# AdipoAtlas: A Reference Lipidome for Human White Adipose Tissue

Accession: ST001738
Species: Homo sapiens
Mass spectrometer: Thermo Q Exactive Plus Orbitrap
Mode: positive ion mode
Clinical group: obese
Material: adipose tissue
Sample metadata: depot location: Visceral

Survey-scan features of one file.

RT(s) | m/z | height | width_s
1346 | 646.649 | 1.4e6 | 8
1346 | 744.619 | 6.9e5 | 12
1346 | 717.600 | 5.5e5 | 10
1346 | 739.663 | 9.8e5 | 12
1349 | 118.065 | 1.9e6 | 78
1350 | 764.676 | 3.3e6 | 11
1350 | 790.691 | 2.9e6 | 16
1350 | 769.631 | 2.9e6 | 10
1350 | 795.647 | 2.6e6 | 17
1350 | 785.605 | 8.2e5 | 10
1350 | 811.621 | 7.7e5 | 18
1350 | 612.556 | 5.6e5 | 3
1350 | 813.684 | 5.1e5 | 3
1351 | 177.055 | 3.3e6 | 12
1351 | 223.096 | 1.8e6 | 9
1353 | 114.092 | 1.8e6 | 163
1355 | 146.980 | 2.3e6 | 4
1355 | 215.089 | 1.5e6 | 3
1355 | 827.688 | 8.3e5 | 8
1356 | 805.706 | 3.0e6 | 8
1356 | 216.923 | 1.0e6 | 117
1356 | 141.000 | 5.3e6 | 10
1356 | 214.095 | 1.7e6 | 19
1356 | 160.023 | 7.9e5 | 11
1356 | 498.901 | 4.9e5 | 106
1357 | 403.357 | 8.1e5 | 10
1357 | 837.636 | 1.1e6 | 13
1357 | 158.964 | 1.0e6 | 126
1357 | 189.097 | 5.8e5 | 164
1358 | 214.084 | 1.8e6 | 8
1359 | 817.710 | 1.8e6 | 13
1360 | 821.662 | 3.1e6 | 13
1360 | 816.707 | 3.0e6 | 14
1360 | 121.123 | 1.3e6 | 12
1360 | 838.640 | 6.1e5 | 13
1361 | 362.926 | 8.7e5 | 121
1362 | 141.000 | 5.0e6 | 2
1362 | 146.980 | 2.2e6 | 10
1364 | 141.000 | 5.0e6 | 2
1364 | 236.071 | 2.3e6 | 89
1365 | 159.030 | 1.2e6 | 6
1366 | 214.084 | 2.2e6 | 10
1366 | 223.096 | 1.7e6 | 17
1366 | 284.295 | 5.8e5 | 180
1366 | 847.678 | 2.0e6 | 11
1366 | 842.723 | 1.7e6 | 12
1366 | 873.694 | 1.5e6 | 18
1366 | 868.738 | 1.3e6 | 27
1366 | 178.058 | 4.9e5 | 207
1367 | 863.652 | 6.8e5 | 11
1367 | 889.668 | 5.3e5 | 17
1367 | 149.023 | 3.1e6 | 148
1368 | 214.085 | 2.1e6 | 13
1369 | 214.085 | 2.2e6 | 15
1370 | 252.045 | 4.7e5 | 61
1370 | 141.000 | 5.3e6 | 12
1370 | 177.055 | 3.6e6 | 12
1371 | 430.914 | 8.2e5 | 120
1373 | 146.980 | 2.1e6 | 7
1373 | 114.092 | 1.7e6 | 54
1373 | 899.709 | 1.7e6 | 9
1373 | 121.123 | 1.6e6 | 15
1373 | 894.754 | 1.5e6 | 16
1373 | 899.767 | 1.0e6 | 10
1373 | 210.058 | 9.9e5 | 552
1373 | 672.595 | 9.4e5 | 8
1373 | 915.683 | 7.1e5 | 9
1373 | 925.782 | 6.6e5 | 11
1373 | 196.170 | 6.4e5 | 336
1373 | 677.551 | 1.0e6 | 8
1376 | 146.980 | 2.1e6 | 38
1378 | 226.951 | 4.1e6 | 108
1378 | 163.133 | 4.9e5 | 242
1378 | 177.055 | 3.5e6 | 12
1378 | 159.030 | 1.3e6 | 13
1381 | 223.096 | 1.8e6 | 22
1381 | 214.095 | 1.2e6 | 7
1381 | 214.085 | 1.7e6 | 11
1381 | 121.123 | 1.5e6 | 8
1382 | 787.621 | 1.1e6 | 7
1383 | 797.662 | 5.9e6 | 13
1383 | 771.647 | 4.8e6 | 8
1383 | 813.636 | 1.5e6 | 13
1383 | 338.341 | 8.2e5 | 299
1383 | 745.631 | 1.1e6 | 9
1385 | 740.676 | 3.3e6 | 7
1385 | 840.655 | 1.2e6 | 11
1385 | 799.669 | 1.1e6 | 13
1386 | 215.089 | 1.8e6 | 40
1386 | 214.095 | 1.7e6 | 26
1387 | 794.713 | 2.5e6 | 10
1387 | 839.652 | 2.1e6 | 11
1388 | 121.123 | 1.7e6 | 4
1391 | 141.000 | 5.8e6 | 10
1393 | 214.085 | 1.9e6 | 12
1393 | 846.744 | 2.6e6 | 13
1393 | 865.667 | 1.5e6 | 13
1393 | 804.780 | 4.8e5 | 7
1394 | 102.128 | 6.2e5 | 243
1395 | 121.123 | 1.9e6 | 7
